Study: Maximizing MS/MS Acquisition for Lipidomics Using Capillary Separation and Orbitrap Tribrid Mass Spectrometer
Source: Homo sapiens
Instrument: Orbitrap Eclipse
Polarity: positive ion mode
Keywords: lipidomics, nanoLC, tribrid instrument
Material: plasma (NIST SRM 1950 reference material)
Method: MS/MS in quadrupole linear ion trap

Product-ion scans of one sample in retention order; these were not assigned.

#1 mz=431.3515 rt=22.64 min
[57.0041, 0.17]; [71.0970, 0.16]; [151.0051, 0.18]; [164.1510, 0.12]; [165.0461, 0.60]; [166.0730, 0.46]; [167.0571, 1.00]; [179.1320, 0.12]; [193.0600, 0.17]; [207.1391, 0.22]

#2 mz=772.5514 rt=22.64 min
[69.0400, 0.14]; [70.9960, 0.05]; [74.0011, 0.06]; [111.1031, 0.07]; [184.0780, 0.39]; [268.3141, 0.26]; [294.3030, 0.15]; [490.0360, 1.00]; [534.0340, 0.35]; [728.3580, 0.05]

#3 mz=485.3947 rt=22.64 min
[54.9910, 0.06]; [70.0200, 0.08]; [83.0530, 0.05]; [102.0830, 0.07]; [124.1210, 0.04]; [154.1030, 0.16]; [373.1830, 0.22]; [429.3380, 1.00]

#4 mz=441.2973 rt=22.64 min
[56.9091, 0.10]; [83.0151, 0.08]; [95.1000, 0.10]; [99.0721, 1.00]; [159.0140, 0.21]; [181.0270, 0.14]; [315.0440, 0.12]; [352.0470, 0.27]; [381.3481, 0.11]; [385.2941, 0.10]

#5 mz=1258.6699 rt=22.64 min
[104.1230, 0.20]; [463.7140, 0.27]; [469.3600, 0.98]; [505.6140, 0.21]; [522.7620, 0.23]; [616.8290, 0.30]; [676.0491, 0.20]; [812.3550, 1.00]; [812.8530, 0.30]; [855.2550, 0.22]

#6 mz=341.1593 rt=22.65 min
[54.9430, 0.14]; [56.9720, 0.15]; [71.0830, 0.09]; [72.9950, 1.00]; [81.0691, 0.06]; [85.0420, 0.05]; [91.1261, 0.99]; [95.0181, 0.08]; [99.0620, 0.74]; [325.0020, 0.37]

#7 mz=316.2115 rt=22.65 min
[56.9811, 0.32]; [71.0630, 0.29]; [102.1360, 0.41]; [121.0350, 0.27]; [139.0820, 0.37]; [140.0410, 0.28]; [203.0480, 0.40]; [203.9990, 0.32]; [216.1420, 1.00]; [257.2360, 0.49]

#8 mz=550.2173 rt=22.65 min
[239.0611, 0.21]; [240.0251, 0.24]; [313.1460, 0.56]; [356.7070, 0.21]; [384.8040, 1.00]; [426.7140, 0.62]; [441.2990, 0.19]; [468.7860, 0.22]; [497.4500, 0.21]; [510.9561, 0.20]

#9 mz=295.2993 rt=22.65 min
[57.0221, 0.16]; [72.9800, 0.21]; [85.0441, 0.05]; [91.0471, 0.23]; [95.0690, 0.05]; [221.1000, 0.06]; [225.0110, 1.00]; [227.0251, 0.18]; [277.1541, 0.05]

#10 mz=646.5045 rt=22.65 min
[81.0460, 0.05]; [83.0751, 0.08]; [97.1320, 0.05]; [100.1081, 0.13]; [109.0680, 0.08]; [135.1161, 0.07]; [183.9720, 0.14]; [337.3670, 1.00]; [555.4030, 0.11]; [611.3480, 0.10]

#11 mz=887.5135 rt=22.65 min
[86.0600, 0.15]; [146.9300, 0.16]; [183.9070, 0.07]; [262.2771, 0.06]; [361.3430, 0.04]; [441.2510, 0.38]; [469.3641, 0.05]; [619.4860, 1.00]; [743.4180, 0.66]; [802.5361, 0.56]

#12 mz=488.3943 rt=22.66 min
[73.9961, 0.31]; [119.1370, 0.79]; [135.0370, 0.23]; [159.0480, 0.61]; [204.1940, 0.11]; [326.9800, 0.32]; [327.2921, 0.57]; [347.3430, 0.20]; [411.3800, 0.67]; [488.3940, 1.00]
